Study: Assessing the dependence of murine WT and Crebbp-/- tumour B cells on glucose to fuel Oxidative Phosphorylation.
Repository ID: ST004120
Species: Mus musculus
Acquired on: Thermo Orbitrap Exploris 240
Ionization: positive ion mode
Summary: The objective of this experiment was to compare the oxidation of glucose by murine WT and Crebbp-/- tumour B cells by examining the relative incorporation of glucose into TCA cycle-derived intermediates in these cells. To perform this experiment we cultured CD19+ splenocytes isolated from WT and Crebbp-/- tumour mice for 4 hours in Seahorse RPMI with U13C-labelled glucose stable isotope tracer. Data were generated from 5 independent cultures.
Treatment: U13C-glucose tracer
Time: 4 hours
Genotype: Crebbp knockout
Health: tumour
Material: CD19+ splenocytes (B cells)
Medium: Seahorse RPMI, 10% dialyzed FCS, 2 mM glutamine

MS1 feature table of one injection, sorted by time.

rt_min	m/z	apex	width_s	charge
1.31	84.062	2.3e5	15	-
1.33	741.640	1.0e6	19	-
1.33	772.587	9.6e5	15	-
1.33	90.067	9.1e5	11	1
1.33	749.616	9.1e5	14	-
1.33	839.636	7.7e5	18	-
1.33	81.507	6.8e5	16	-
1.33	81.619	6.1e5	18	-
1.33	730.574	5.5e5	21	1
1.33	799.634	5.4e5	15	-
1.33	805.557	5.3e5	17	-
1.33	775.605	4.9e5	16	-
1.33	87.287	4.4e5	15	-
1.33	778.539	4.3e5	15	-
1.33	184.073	3.4e5	14	-
1.33	423.351	3.2e5	11	-
1.33	87.399	3.1e5	15	-
1.33	190.148	2.9e5	17	-
1.33	189.644	2.7e5	7	-
1.33	749.582	2.7e5	11	-
1.33	92.734	2.7e5	16	-
1.33	257.519	2.6e5	9	-
1.33	850.669	2.5e5	14	-
1.33	824.617	2.3e5	13	-
1.33	700.528	2.2e5	19	-
1.33	716.559	2.1e5	17	-
1.33	87.511	2.1e5	14	-
1.33	90.401	2.1e5	16	-
1.33	81.730	2.0e5	18	-
1.33	87.623	1.9e5	17	-
1.33	772.568	1.9e5	9	-
1.33	88.514	1.8e5	5	-
1.33	90.290	1.7e5	5	-
1.33	623.318	1.6e5	7	-
1.35	766.575	6.1e5	14	-
1.35	387.311	5.5e5	12	-
1.35	702.544	4.4e5	19	1
1.35	313.274	4.1e5	19	-
1.35	458.235	3.6e5	18	-
1.35	405.321	3.2e5	13	-
1.35	864.648	3.2e5	14	-
1.35	78.504	2.9e5	12	-
1.35	415.342	2.0e5	15	-
1.35	87.624	1.5e5	17	-
1.35	714.507	1.3e5	11	-
1.36	450.379	8.2e5	14	1
1.36	720.554	8.2e5	16	1
1.36	720.592	6.8e5	17	-
1.36	87.512	6.7e5	16	-
1.36	373.295	6.5e5	13	-
1.36	782.607	5.1e5	15	-
1.36	785.652	4.8e5	19	-
1.36	691.529	4.7e5	19	-
1.36	84.733	4.0e5	6	-
1.36	812.655	4.0e5	8	1
1.36	798.533	3.6e5	14	-
1.36	679.567	3.4e5	8	-
1.36	437.194	3.3e5	17	-
1.36	81.731	2.6e5	18	-
1.36	863.635	2.2e5	20	-
1.36	90.178	1.9e5	18	-
1.36	90.291	1.8e5	10	-
1.36	800.654	1.8e5	4	-
1.36	79.842	1.8e5	8	-
1.36	84.956	1.6e5	12	-
1.36	78.287	1.5e5	16	-
1.38	747.574	1.0e6	19	1
1.38	82.956	9.6e5	7	-
1.38	79.401	7.3e5	18	-
1.38	460.270	7.1e5	14	1
1.38	701.560	6.5e5	17	1
1.38	387.193	5.4e5	13	-
1.38	773.591	5.1e5	13	-
1.38	359.316	5.1e5	23	-
1.38	783.637	4.7e5	15	1
1.38	83.068	4.2e5	12	-
1.38	841.644	4.2e5	15	-
1.38	78.175	3.9e5	17	-
1.38	798.599	3.6e5	16	1
1.38	760.645	3.6e5	17	-
1.38	76.398	3.1e5	15	-
1.38	675.544	2.9e5	17	-
1.38	341.305	2.9e5	8	-
1.38	729.591	2.8e5	14	-
1.38	628.183	2.6e5	10	-
1.38	82.732	2.5e5	16	-
1.38	435.247	2.4e5	15	-
1.38	402.339	2.4e5	17	-
1.38	766.605	2.3e5	18	-
1.38	82.515	2.2e5	17	-
1.38	800.616	1.9e5	25	-
1.38	79.290	1.7e5	14	-
1.38	190.398	1.6e5	15	-
1.38	85.511	1.3e5	7	-
1.39	355.285	8.5e5	15	1
1.39	331.284	7.6e5	18	-
1.39	348.311	6.4e5	18	-
1.39	327.008	3.3e5	16	-
1.39	79.512	3.0e5	18	-
1.39	809.653	2.4e5	12	-
1.39	413.307	2.1e5	10	-
1.39	76.175	1.8e5	12	-
1.39	865.651	1.8e5	7	-
1.39	103.803	1.6e5	11	-
1.39	108.060	1.6e5	5	-
1.39	811.644	1.1e5	7	-
1.41	397.201	4.8e5	12	-
1.41	404.220	3.1e5	10	-
1.41	473.265	2.0e5	12	-
1.41	689.560	1.8e5	11	-
1.41	737.602	1.4e5	7	-
1.41	792.627	1.3e5	5	-
1.42	770.501	7.5e5	13	1
1.42	814.634	7.3e5	23	-
1.42	119.085	7.2e5	14	-
1.42	774.602	6.5e5	20	-
1.42	279.159	5.3e5	16	-
1.42	295.118	4.4e5	13	-
1.42	651.538	4.1e5	12	-
1.42	375.311	3.1e5	14	-
1.42	432.219	3.1e5	8	-
1.42	815.692	3.1e5	21	-
1.42	357.300	2.5e5	12	-
1.42	700.590	2.5e5	17	-
1.42	692.534	1.8e5	11	-
1.42	427.303	1.7e5	6	-
1.42	585.318	1.5e5	11	-
1.44	243.183	8.8e5	10	-
1.44	76.286	7.2e5	17	-
1.44	732.615	5.4e5	16	1
1.44	376.342	5.3e5	21	-
1.44	538.387	3.2e5	11	-
1.44	840.644	3.2e5	16	-
1.44	329.005	2.8e5	11	-
1.44	769.506	2.4e5	16	-
1.44	332.288	2.3e5	17	-
1.44	388.197	2.1e5	16	-
1.44	568.340	1.4e5	7	-
1.45	282.142	3.1e5	11	-
1.45	209.154	2.5e5	12	-
1.45	176.126	1.6e5	11	-
1.45	768.533	1.1e5	8	-
1.47	207.159	6.9e5	8	-
1.47	719.561	4.2e5	9	-
1.47	658.543	4.1e5	16	1
1.47	750.619	2.1e5	20	-
1.48	82.956	6.4e5	5	-
1.48	374.307	3.7e5	17	-
1.48	158.154	3.3e5	12	-
1.48	799.537	1.8e5	12	-
1.48	466.330	1.7e5	11	-
1.48	440.314	1.5e5	9	-
1.50	426.358	5.6e5	12	1
1.50	510.392	3.0e5	12	-
1.50	83.068	2.5e5	11	-
1.50	774.634	2.4e5	15	-
1.50	438.298	2.0e5	6	-
1.50	680.573	2.0e5	8	-
1.50	520.332	2.0e5	7	-
1.50	496.361	1.9e5	5	-
1.50	550.387	1.6e5	8	-
1.50	131.093	1.2e5	7	-
1.51	546.354	3.9e5	14	-
1.51	226.180	3.8e5	6	-
1.53	814.688	1.0e6	22	-
1.53	482.324	7.1e5	13	1
1.53	163.133	5.4e5	9	-
1.53	244.191	5.2e5	8	-
1.53	428.374	4.4e5	14	-
1.53	398.327	4.2e5	10	-
1.53	480.345	3.3e5	13	-
1.53	454.293	3.1e5	10	-
1.53	432.280	2.9e5	7	-
1.53	527.380	2.7e5	12	-
1.53	227.164	2.1e5	8	-
1.53	494.324	2.0e5	8	-
1.53	519.326	1.9e5	13	-
1.53	564.359	1.9e5	8	-
1.53	452.285	1.5e5	7	-
1.53	216.123	1.4e5	15	-
1.55	179.128	6.8e5	6	-
1.55	476.307	3.2e5	8	-
1.55	388.254	3.2e5	6	-
1.55	468.309	2.2e5	6	-
1.55	297.160	1.6e5	13	-
1.55	552.403	1.4e5	10	-
1.55	520.341	1.3e5	6	-
1.55	839.563	9.5e4	6	-
1.55	350.327	9.3e4	10	-
1.56	372.311	9.0e5	9	1
1.56	508.376	4.2e5	9	-
1.56	544.340	2.5e5	13	-
1.56	707.428	2.4e5	11	-
1.56	226.144	2.3e5	8	-
1.56	735.460	2.3e5	13	-
1.56	196.154	1.7e5	6	-
1.56	124.086	1.5e5	13	-
1.58	193.144	3.3e5	6	-
1.58	336.181	2.8e5	16	-
1.58	199.112	1.7e5	11	-
1.58	253.155	1.4e5	15	-
1.58	269.211	1.1e5	6	-
1.58	213.149	1.1e5	6	-
1.59	518.322	5.8e5	13	-
1.59	344.228	3.2e5	6	-
1.59	300.290	2.8e5	17	-
1.59	172.133	2.0e5	8	-
1.59	137.107	1.6e5	17	-
1.59	371.327	1.6e5	6	-
1.59	353.207	1.3e5	18	-
1.59	318.170	1.2e5	6	-
1.61	165.112	7.6e5	5	-
1.61	343.296	6.7e5	6	1
1.61	416.337	3.3e5	6	-
1.61	344.280	2.6e5	6	-
1.61	182.139	2.2e5	5	-
1.61	288.144	1.5e5	13	-
1.61	343.154	1.4e5	6	-
1.61	274.274	1.1e5	13	-
1.61	170.096	9.2e4	17	-
1.62	313.176	6.2e5	9	1
1.62	146.118	3.2e5	5	-
1.62	262.144	2.8e5	5	-
1.62	180.102	2.7e5	14	-
1.62	388.306	2.4e5	4	-
1.62	183.102	2.2e5	10	-
1.62	115.095	2.1e5	13	-
1.62	193.134	1.9e5	13	-
1.62	167.107	1.8e5	9	-
1.62	156.081	1.3e5	18	-
1.62	199.133	1.3e5	16	-
1.62	302.139	1.3e5	6	-
1.62	123.092	1.2e5	5	-
1.62	708.431	1.1e5	4	-
1.62	256.166	1.1e5	8	-
1.64	505.222	1.0e6	4	1
1.64	422.184	8.8e5	6	-
1.64	228.123	8.3e5	5	-
1.64	195.122	7.5e5	4	-
1.64	380.174	6.4e5	5	-
1.64	506.206	6.3e5	3	-
1.64	239.149	5.4e5	4	-
1.64	394.190	5.1e5	5	-
1.64	332.243	4.0e5	3	-
1.64	212.084	2.1e5	12	-
1.64	170.118	1.9e5	6	-
1.64	226.107	1.7e5	9	-
1.64	318.155	1.5e5	6	-
1.64	286.201	1.4e5	6	-
1.64	198.112	1.4e5	9	-
1.64	244.118	1.3e5	11	-
1.64	188.128	1.2e5	6	-
1.64	217.155	9.9e4	6	-
1.64	302.196	9.4e4	6	-
1.64	353.267	8.5e4	11	-
1.65	304.212	6.5e5	5	1
1.65	260.186	4.3e5	5	-
1.65	336.148	3.4e5	7	-
1.65	186.113	3.4e5	12	-
1.65	438.179	3.3e5	6	-
1.65	410.185	1.9e5	7	-
1.65	232.118	1.4e5	7	-
1.65	169.097	1.2e5	8	-
1.65	312.144	1.1e5	6	-
1.65	170.081	8.1e4	13	-
1.67	578.274	8.4e5	14	1
1.67	280.121	5.4e5	10	-
1.67	168.069	4.0e5	8	-
1.67	213.092	3.8e5	21	-
1.67	110.065	3.8e5	9	-
1.67	187.108	2.9e5	17	-
1.67	396.169	2.3e5	8	-
1.67	198.124	2.1e5	11	-
1.67	246.134	2.0e5	13	-
1.67	291.640	1.9e5	10	-
1.67	196.097	1.4e5	6	-
1.67	381.298	1.3e5	4	-
1.67	227.139	1.2e5	14	-
1.67	439.211	1.1e5	11	-
1.67	224.128	1.1e5	22	-
1.67	225.124	1.0e5	12	-
1.67	223.144	1.0e5	16	-
1.67	613.246	8.2e4	14	-
1.68	190.107	9.7e5	15	1
1.68	231.134	4.4e5	19	-
1.68	385.197	4.0e5	8	-
1.68	615.261	2.2e5	9	-
1.68	210.112	2.0e5	14	-
1.68	216.066	2.0e5	23	-
1.68	281.150	1.9e5	11	-
1.68	524.216	1.8e5	7	-
1.68	330.155	1.5e5	6	-
1.68	290.123	1.5e5	273	-
1.68	168.123	1.4e5	14	-
1.68	172.110	1.3e5	14	-
1.68	317.171	1.2e5	12	-
1.68	142.086	1.1e5	14	-
1.68	261.160	1.1e5	9	-
1.68	659.288	1.1e5	12	-
1.68	157.097	1.1e5	23	-
1.68	220.133	9.8e4	18	-
1.68	300.645	9.7e4	13	-
1.68	447.692	8.0e4	16	-
1.68	168.113	7.7e4	10	-
1.70	151.097	4.5e5	14	-
1.70	120.066	2.3e5	23	-
1.70	160.097	2.1e5	21	-
1.70	193.095	1.9e5	11	-
1.70	109.076	1.4e5	21	-
1.70	128.071	1.3e5	27	-
1.70	246.170	1.2e5	9	-
1.70	815.636	1.0e5	6	-
1.70	315.301	1.0e5	22	-
1.70	183.113	1.0e5	6	-
1.70	154.086	1.0e5	12	-
1.70	156.077	9.6e4	7	-
1.70	266.139	6.6e4	7	-
1.70	206.103	6.1e4	22	-
1.71	118.086	1.0e6	8	-
1.71	222.113	2.9e5	23	-
1.71	152.047	1.2e5	18	-
1.71	214.127	1.1e5	13	-
1.71	425.188	1.0e5	21	-
1.71	176.092	8.3e4	20	-
1.71	317.154	7.3e4	24	-
1.71	592.385	7.0e4	18	-
1.73	213.095	1.0e6	19	-
1.73	212.087	3.8e5	15	-
1.73	212.139	1.7e5	17	-
1.73	401.195	1.4e5	15	-
1.74	382.201	1.0e6	14	1
1.74	212.102	9.7e5	18	-
1.74	172.097	7.7e5	21	-
1.74	215.094	4.7e5	20	1
1.74	236.073	4.6e5	23	-
1.74	212.104	3.6e5	17	-
1.74	867.341	3.4e5	15	1
1.74	86.060	3.1e5	30	-
1.74	212.107	1.8e5	15	-
1.74	144.982	1.3e5	26	-
1.74	123.040	1.0e5	21	-
1.74	236.128	7.7e4	17	-
1.74	106.086	6.0e4	7	-
1.74	173.117	5.7e4	12	-
1.76	220.118	4.8e5	7	-
1.76	340.123	1.4e5	20	-
1.76	613.866	1.3e5	21	2
1.76	238.107	7.2e4	8	-
1.76	651.298	5.8e4	10	-
1.76	282.279	5.2e4	41	-
1.78	118.086	1.0e6	5	1
1.78	113.071	2.1e5	28	-
1.78	634.271	1.1e5	21	-
1.78	719.410	1.1e5	16	-
1.78	149.023	6.7e4	6	-
1.78	196.112	5.6e4	6	-
1.78	301.293	4.9e4	8	-
1.79	425.179	4.0e5	25	-
1.79	103.087	3.2e5	6	-
1.79	323.175	2.8e5	19	-
1.79	102.055	2.2e5	28	-
1.79	316.162	1.9e5	24	-
1.79	128.082	1.7e5	22	-
1.79	447.170	1.2e5	15	-
1.79	173.100	1.0e5	18	-
1.79	72.917	9.1e4	14	-
1.79	288.144	5.8e4	8	-
1.81	212.100	8.5e5	17	-
1.81	461.139	3.9e5	21	1
1.81	656.755	2.2e5	12	1
1.81	427.154	1.6e5	19	-
1.81	126.103	1.4e5	24	-
1.81	212.136	1.4e5	12	-
1.81	551.708	1.3e5	16	-
1.81	97.991	1.1e5	18	-
1.81	275.091	1.1e5	19	-
1.81	256.059	1.0e5	34	-
1.81	442.156	9.1e4	14	-
1.81	136.076	5.3e4	8	-
1.81	80.037	5.2e4	8	-
1.82	550.709	5.5e5	14	2
1.82	276.181	2.6e5	8	-
1.82	232.154	1.4e5	8	-
1.82	139.018	1.1e5	16	-
1.82	638.243	1.0e5	12	-
1.82	336.613	9.6e4	15	-
1.82	290.035	8.1e4	12	-
1.82	232.137	5.7e4	8	-
1.82	434.167	5.3e4	11	-
1.84	192.138	8.6e5	24	-
1.84	658.247	2.7e5	16	1
1.84	291.069	1.4e5	15	-
1.84	396.216	1.3e5	23	-
1.84	208.133	1.2e5	25	-
1.84	212.082	1.2e5	16	-
1.84	212.115	1.1e5	4	-
1.84	235.076	1.1e5	12	-
1.84	339.170	1.0e5	12	-
1.84	426.182	8.4e4	12	-
1.84	461.130	7.4e4	14	-
